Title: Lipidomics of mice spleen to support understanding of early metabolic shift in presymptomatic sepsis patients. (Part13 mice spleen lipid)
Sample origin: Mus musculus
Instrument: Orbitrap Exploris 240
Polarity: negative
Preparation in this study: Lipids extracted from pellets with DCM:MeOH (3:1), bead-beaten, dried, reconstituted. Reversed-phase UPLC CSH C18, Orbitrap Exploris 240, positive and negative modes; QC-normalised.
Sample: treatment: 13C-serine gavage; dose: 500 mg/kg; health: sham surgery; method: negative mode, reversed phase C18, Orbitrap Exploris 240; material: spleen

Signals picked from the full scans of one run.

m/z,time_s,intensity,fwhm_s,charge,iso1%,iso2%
560.212,400,3.1e5,5,1,25,-
229.920,400,3.1e5,11,-,-,-
954.123,400,2.2e5,7,1,84,41
531.350,400,2.1e5,5,1,40,-
352.853,400,2.1e5,4,-,-,-
953.122,400,2.1e5,6,-,-,-
545.346,400,2.0e5,5,1,39,-
420.841,400,1.8e5,5,1,31,-
554.221,400,1.7e5,5,-,-,-
226.966,400,1.6e5,6,-,-,-
566.247,400,1.4e5,5,-,-,-
609.258,400,1.1e5,3,-,-,-
877.126,401,1.7e5,5,-,-,-
878.126,401,1.6e5,7,1,72,53
313.078,402,3.1e5,9,-,-,-
967.174,402,1.3e5,6,1,79,79
491.359,402,2.0e5,9,1,39,-
885.549,402,1.7e5,7,1,44,-
737.537,403,2.8e5,9,1,51,43
943.159,403,1.5e5,7,1,54,29
1007.480,403,1.0e5,8,1,50,-
469.781,404,1.8e5,5,-,-,-
799.526,404,1.4e5,7,-,-,-
977.132,404,1.0e5,13,-,-,-
939.161,404,7.2e5,7,1,87,83
945.510,404,2.9e5,7,1,45,25
892.488,404,1.8e5,8,1,64,27
877.523,405,4.8e5,8,1,48,18
727.107,405,4.1e5,6,-,-,-
728.108,405,3.1e5,6,1,74,33
1013.496,405,1.5e5,8,1,50,-
805.524,405,1.5e5,7,1,55,37
817.157,406,7.9e5,6,-,-,-
818.158,406,6.7e5,6,1,79,41
883.540,406,2.6e5,7,1,50,-
818.066,406,1.5e5,12,1,73,-
966.103,406,1.3e5,15,-,-,-
831.528,406,1.1e5,7,1,63,-
764.555,406,1.1e5,8,-,-,-
947.177,406,1.5e5,19,1,87,72
800.140,406,1.1e5,8,-,-,-
933.125,407,2.8e5,7,1,65,57
931.134,407,2.3e5,11,1,74,-
963.079,407,2.2e5,6,1,73,43
799.138,407,1.3e5,11,-,-,-
918.547,408,4.0e5,7,-,-,-
738.507,408,3.7e5,7,1,38,-
909.550,408,3.2e5,6,1,59,23
986.534,408,9.9e4,7,-,-,-
952.050,408,1.9e5,7,1,74,104
263.889,408,1.7e5,31,-,-,-
976.132,408,1.2e5,13,-,-,-
352.853,409,4.6e5,3,-,-,-
205.988,409,4.5e5,3,-,-,-
231.931,409,3.8e5,3,-,-,-
241.946,409,3.2e5,3,-,-,-
962.079,409,2.8e5,7,-,-,-
227.894,409,2.8e5,3,-,-,-
231.918,409,2.3e5,32,-,-,-
968.102,409,1.5e5,13,1,73,45
967.103,409,1.2e5,11,-,-,-
980.517,410,2.3e5,7,1,49,21
919.550,410,1.9e5,8,1,39,19
840.531,410,1.2e5,7,1,55,45
261.892,410,2.6e5,32,-,-,-
956.150,410,2.2e5,9,1,74,61
1048.505,410,1.1e5,7,1,67,25
1007.147,411,5.8e5,12,1,81,82
930.132,411,1.9e5,11,-,-,-
929.132,411,1.8e5,13,-,-,-
770.512,412,4.5e5,8,1,57,17
313.968,412,1.5e5,19,-,-,-
1012.126,412,1.3e5,11,-,-,-
205.840,412,4.1e5,26,-,-,-
1038.078,412,3.7e5,5,1,96,87
1028.050,412,3.7e5,8,1,98,107
352.853,412,3.4e5,3,-,-,-
341.049,412,2.9e5,32,1,14,-
303.939,412,1.6e5,26,-,-,-
221.889,412,1.2e5,24,-,-,-
305.936,412,1.0e5,24,-,-,-
482.811,412,9.8e4,3,-,-,-
956.075,412,9.8e4,11,1,70,110
880.486,413,1.1e5,8,1,40,-
1018.022,413,1.1e5,8,1,77,-
1010.137,414,3.2e5,12,-,-,-
1011.128,414,2.3e5,9,-,-,-
818.516,414,1.9e5,8,1,48,-
1020.019,414,1.4e5,8,1,76,53
219.892,417,1.4e5,26,-,-,-
810.528,419,1.9e5,8,1,48,22
850.624,419,1.2e5,7,1,50,-
788.523,420,1.2e5,7,1,38,-
877.123,420,1.2e5,12,-,-,-
877.578,421,3.4e5,9,1,34,7
225.897,421,6.3e5,3,-,-,-
205.988,421,5.9e5,3,-,-,-
241.946,421,2.9e5,3,-,-,-
231.931,421,2.7e5,3,-,-,-
227.894,421,2.3e5,3,-,-,-
979.451,421,2.1e5,7,1,40,30
262.858,421,2.0e5,3,-,-,-
361.889,421,1.5e5,4,-,-,-
307.936,421,1.4e5,3,-,-,-
420.841,421,1.2e5,3,-,-,-
878.125,422,1.0e5,14,1,88,-
876.575,423,6.3e5,9,-,-,-
221.842,423,5.5e5,36,-,-,-
856.510,423,4.6e5,8,1,62,21
918.481,423,3.2e5,9,1,56,22
255.822,423,2.7e5,30,-,-,-
257.819,423,2.5e5,29,-,-,-
986.468,423,2.0e5,8,1,61,22
924.498,423,1.6e5,7,1,46,-
259.816,423,1.1e5,22,-,-,-
932.496,423,1.0e5,7,-,-,-
492.109,423,2.0e5,24,-,-,-
223.839,423,1.1e5,34,-,-,-
836.581,424,3.3e5,10,1,47,14
734.497,424,9.8e4,10,1,70,-
773.580,425,1.1e5,8,1,54,-
902.591,426,1.9e5,8,1,58,-
207.837,427,4.6e5,25,-,-,-
209.834,427,1.5e5,26,-,-,-
844.531,429,4.1e5,9,1,55,-
886.060,429,3.2e5,5,1,70,-
974.488,429,1.7e5,8,1,48,-
912.519,429,1.4e5,7,1,51,-
901.246,429,1.0e5,7,1,71,45
888.058,430,5.3e5,5,1,57,56
701.297,430,3.5e5,7,1,47,24
859.198,430,2.8e5,6,1,54,61
906.502,430,2.4e5,9,1,46,17
710.193,430,2.3e5,6,1,51,84
920.168,430,1.4e5,7,1,75,92
815.232,430,1.3e5,7,1,66,-
916.146,431,4.6e5,9,1,79,54
720.222,431,4.1e5,7,1,54,51
766.516,431,1.6e5,16,-,-,-
946.071,431,1.5e5,7,1,83,-
937.177,431,1.2e5,7,1,90,71
904.126,431,1.1e5,7,1,72,-
894.092,431,1.0e5,7,1,84,-
956.103,431,1.9e5,7,1,76,81
948.070,431,1.9e5,7,1,60,56
730.251,432,2.0e5,9,1,50,24
736.492,432,1.6e5,9,1,42,-
933.134,432,1.2e5,7,1,72,62
931.147,432,1.1e5,9,1,73,-
952.052,432,1.0e5,8,1,72,-
727.108,433,1.8e5,8,-,-,-
585.329,434,3.8e5,14,1,49,24
817.158,434,3.5e5,9,1,79,65
494.106,434,2.1e5,7,-,-,-
983.517,434,1.8e5,8,1,58,-
863.160,434,1.5e5,8,1,88,-
1007.148,434,1.4e5,6,1,78,-
1005.494,434,1.2e5,7,1,75,39
265.148,434,9.9e4,9,-,-,-
1099.460,434,9.8e4,8,1,61,-
1083.494,435,3.8e5,7,1,58,-
1021.523,435,3.2e5,7,1,51,23
943.507,435,1.7e5,7,1,53,50
803.104,435,1.5e5,7,-,-,-
1151.480,435,1.3e5,5,1,55,-
728.108,435,1.3e5,7,1,71,28
1167.446,435,1.2e5,7,-,-,-
861.551,435,1.1e5,9,1,61,-
1015.507,435,6.9e5,8,1,50,20
893.155,435,4.4e5,11,1,84,76
805.105,435,1.1e5,8,1,48,-
1052.452,435,1.0e5,8,1,75,-
1001.519,436,2.3e5,7,1,46,-
985.471,436,1.3e5,7,-,-,-
970.523,436,1.2e5,7,1,45,-
984.465,436,1.1e5,8,-,-,-
522.195,436,1.1e5,12,-,-,-
969.510,437,1.2e5,8,-,-,-
1030.465,437,1.1e5,10,1,72,-
804.105,437,1.0e5,7,-,-,-
297.047,438,1.4e5,8,-,-,-
879.215,438,1.2e5,11,1,41,-
963.538,439,2.1e5,10,-,-,-
878.216,439,1.3e5,12,-,-,-
1087.480,439,1.2e5,10,-,-,-
816.531,439,5.6e5,9,1,52,45
830.494,439,3.6e5,8,1,46,-
878.523,439,3.0e5,8,1,51,19
760.513,439,2.8e5,14,1,55,-
491.359,439,2.2e5,14,1,40,-
910.522,439,2.0e5,8,1,45,-
940.539,439,1.6e5,9,1,57,41
960.453,439,1.2e5,9,1,51,-
371.065,439,1.2e5,8,-,-,-
889.251,439,1.0e5,5,-,-,-
803.196,440,3.5e5,9,1,69,60
892.464,440,2.3e5,8,1,62,-
946.495,440,1.6e5,9,1,56,42
1154.464,440,1.4e5,10,1,53,-
952.504,440,1.0e5,8,-,-,-
1014.481,440,1.0e5,10,-,-,-
1030.524,440,9.7e4,8,-,-,-
962.534,440,3.8e5,10,-,-,-
911.569,440,2.9e5,7,1,71,25
843.549,440,2.7e5,10,-,-,-
884.518,440,2.3e5,9,-,-,-
512.166,440,2.2e5,15,-,-,-
1086.475,440,2.0e5,9,-,-,-
877.215,440,2.0e5,10,-,-,-
494.244,440,1.8e5,48,1,30,-
1017.484,440,1.6e5,7,-,-,-
1085.475,440,1.5e5,8,-,-,-
1031.536,440,1.5e5,9,1,62,-
902.591,440,1.3e5,8,-,-,-
978.507,440,1.1e5,10,1,74,-
898.481,440,1.1e5,7,-,-,-
962.471,440,9.9e4,7,-,-,-
1024.504,441,4.3e5,10,1,62,-
1092.493,441,1.8e5,10,1,53,21
256.955,442,8.2e5,77,1,5,-
229.874,442,2.5e5,80,-,-,-
228.960,442,1.1e5,50,-,-,-
318.937,442,1.1e5,14,-,-,-
346.018,442,2.4e5,16,1,17,-
493.242,443,5.5e5,47,-,-,-
254.957,444,9.9e4,40,-,-,-
720.497,445,2.5e5,8,1,61,17
204.974,445,1.7e5,40,-,-,-
252.997,446,1.7e5,74,-,-,-
209.834,446,1.4e5,10,-,-,-
205.988,447,6.4e5,3,-,-,-
215.868,447,6.2e5,10,-,-,-
205.840,447,4.4e5,10,-,-,-
241.946,447,4.2e5,3,-,-,-
217.866,447,4.2e5,9,-,-,-
207.837,447,3.5e5,14,-,-,-
229.921,447,3.4e5,8,-,-,-
231.932,447,3.4e5,3,-,-,-
227.894,447,2.9e5,3,-,-,-
231.918,447,2.8e5,6,-,-,-
307.937,447,2.0e5,2,-,-,-
313.968,447,2.0e5,6,-,-,-
303.939,447,1.7e5,7,-,-,-
323.997,447,1.5e5,3,-,-,-
420.840,447,1.4e5,3,-,-,-
206.967,447,1.3e5,14,-,-,-
365.884,447,1.2e5,10,-,-,-
274.960,447,9.8e4,8,-,-,-
902.113,447,9.8e4,3,-,-,-
749.581,450,7.5e5,7,1,47,-
748.521,450,5.7e5,8,1,32,-
1050.520,450,1.9e5,12,-,-,-
912.029,450,1.4e5,6,-,-,-
930.111,450,3.6e5,5,-,-,-
968.085,450,3.1e5,6,1,75,100
960.051,450,2.3e5,6,1,72,-
203.074,450,2.2e5,10,-,-,-
982.087,450,2.1e5,6,-,-,-
958.054,450,2.0e5,5,1,72,-
908.150,450,1.5e5,6,-,-,-
986.468,450,1.0e5,10,-,-,-
839.184,450,1.0e5,7,-,-,-
892.171,451,4.6e5,6,-,-,-
856.133,451,1.7e5,8,-,-,-
1007.147,451,1.4e5,6,-,-,-
858.188,451,1.4e5,6,-,-,-
914.027,451,1.3e5,5,1,82,61
988.550,451,1.2e5,11,-,-,-
503.140,451,1.1e5,6,-,-,-
861.550,452,6.6e5,7,1,49,17
859.184,452,5.1e5,6,1,75,64
962.082,452,4.3e5,6,1,81,71
952.051,452,3.9e5,6,1,75,88
853.134,452,3.1e5,6,1,70,80
982.533,452,3.0e5,8,1,75,-
842.547,452,2.3e5,10,-,-,-
671.099,452,1.7e5,6,-,-,-
811.127,452,1.7e5,5,-,-,-
597.485,452,1.6e5,8,-,-,-
956.121,452,1.5e5,7,-,-,-
772.528,452,1.5e5,10,-,-,-
919.206,452,1.5e5,5,-,-,-
920.082,452,1.2e5,6,-,-,-
787.531,452,1.0e5,8,-,-,-
893.160,452,6.0e5,8,1,90,65
931.155,452,5.6e5,6,1,55,-
920.562,452,4.6e5,12,1,61,-
907.150,452,3.7e5,6,-,-,-
653.086,452,3.6e5,6,-,-,-
953.121,452,2.8e5,6,-,-,-
654.088,452,2.7e5,6,-,-,-
655.087,452,2.1e5,3,-,-,-
863.181,452,1.9e5,5,-,-,-
918.481,452,1.5e5,10,-,-,-
984.088,452,1.4e5,6,-,-,-
735.537,452,1.3e5,7,-,-,-
649.486,452,1.3e5,5,-,-,-
227.493,452,1.1e5,12,-,-,-
869.564,452,1.1e5,8,-,-,-
976.131,452,1.0e5,8,-,-,-
745.566,453,5.4e5,7,-,-,-
580.495,453,5.0e5,7,1,51,-
832.511,453,4.4e5,8,1,51,-
894.482,453,3.4e5,8,1,44,35
856.512,453,2.5e5,10,1,63,-
880.152,453,2.1e5,7,1,84,71
672.100,453,2.1e5,6,-,-,-
201.071,453,1.7e5,4,-,-,-
955.451,453,1.6e5,6,-,-,-
918.205,453,1.5e5,6,-,-,-
890.161,453,1.4e5,4,-,-,-
570.466,453,1.4e5,7,-,-,-
857.129,453,1.3e5,8,-,-,-
936.536,453,1.3e5,10,-,-,-
878.512,453,1.2e5,7,-,-,-
983.089,453,1.1e5,6,-,-,-
206.979,453,1.1e5,5,-,-,-
203.087,453,5.8e5,14,-,-,-
955.121,453,2.5e5,7,-,-,-
962.468,453,1.7e5,8,1,54,-
804.106,453,1.5e5,6,1,44,-
920.206,453,1.3e5,8,-,-,-
954.123,454,2.5e5,6,-,-,-
786.528,454,1.8e5,10,-,-,-
900.498,454,1.8e5,10,-,-,-
655.069,454,1.7e5,4,-,-,-
791.532,454,1.2e5,8,-,-,-
734.534,455,2.6e5,5,-,-,-
746.569,455,2.6e5,7,1,37,-
648.481,455,2.2e5,7,-,-,-
984.531,455,1.1e5,14,-,-,-
939.482,455,1.0e5,8,-,-,-
1130.464,455,1.7e5,9,-,-,-
924.494,455,1.5e5,7,-,-,-
938.534,456,4.4e5,11,-,-,-
872.553,456,2.9e5,10,-,-,-
686.152,456,1.7e5,8,-,-,-
1068.492,457,2.3e5,9,-,-,-
948.491,457,1.2e5,5,-,-,-
991.483,457,1.1e5,9,-,-,-
593.122,457,6.3e5,8,1,52,-
505.051,457,3.8e5,8,1,50,32
1062.477,457,2.4e5,10,-,-,-
993.486,457,2.4e5,9,1,47,-
886.520,457,2.2e5,8,1,78,-
922.495,457,2.1e5,10,1,45,-
832.191,457,1.4e5,7,-,-,-
1061.475,457,1.4e5,10,-,-,-
1000.505,458,5.0e5,10,1,75,27
445.085,458,3.2e5,7,1,42,34
854.523,458,3.2e5,10,1,60,-
838.551,458,3.0e5,8,-,-,-
685.151,458,2.2e5,9,-,-,-
917.166,458,1.6e5,7,1,71,-
834.566,458,1.5e5,9,-,-,-
687.150,458,1.3e5,8,-,-,-
950.496,458,9.8e4,10,-,-,-
792.531,459,6.8e5,10,1,51,49
757.191,459,4.7e5,7,1,62,59
819.550,459,2.7e5,10,1,49,-
641.107,459,1.9e5,7,-,-,-
1007.534,459,1.8e5,8,1,52,-
916.540,459,1.7e5,10,-,-,-
1069.495,459,1.4e5,6,-,-,-
990.480,459,1.4e5,12,-,-,-
1006.523,459,1.3e5,10,-,-,-
954.508,459,1.3e5,8,1,90,-
920.497,459,1.1e5,7,-,-,-
949.502,459,9.8e4,5,-,-,-
1084.467,459,9.8e4,8,-,-,-
939.538,459,2.1e5,11,1,37,-
847.086,459,2.0e5,6,1,75,107
928.506,459,1.2e5,7,1,82,-
271.007,459,1.0e5,24,-,-,-
643.105,459,1.0e5,5,-,-,-
820.188,460,8.2e5,8,1,69,67
715.145,460,6.8e5,7,1,45,24
829.193,460,5.5e5,7,1,71,53
952.096,460,3.8e5,7,1,74,78
860.518,460,2.5e5,9,1,48,-
839.554,460,2.0e5,8,1,39,-
858.526,460,1.7e5,8,-,-,-
890.089,460,1.5e5,8,1,76,-
1016.479,460,1.4e5,8,1,73,-
916.165,460,1.4e5,7,-,-,-
828.196,460,1.3e5,7,-,-,-
945.065,460,1.1e5,8,1,65,-
1131.467,460,1.1e5,8,-,-,-
742.538,460,1.1e5,6,-,-,-
884.053,461,6.3e5,8,1,60,55
900.120,461,2.3e5,8,1,73,-
942.066,461,2.2e5,6,1,63,84
607.328,461,1.8e5,20,1,30,-
642.107,461,1.3e5,6,-,-,-
882.055,461,5.4e5,7,1,72,-
299.002,463,4.3e5,75,-,-,-
688.492,463,2.5e5,9,1,43,16
303.939,463,1.2e5,17,-,-,-
221.842,465,5.4e5,19,-,-,-
207.837,466,4.2e5,18,-,-,-
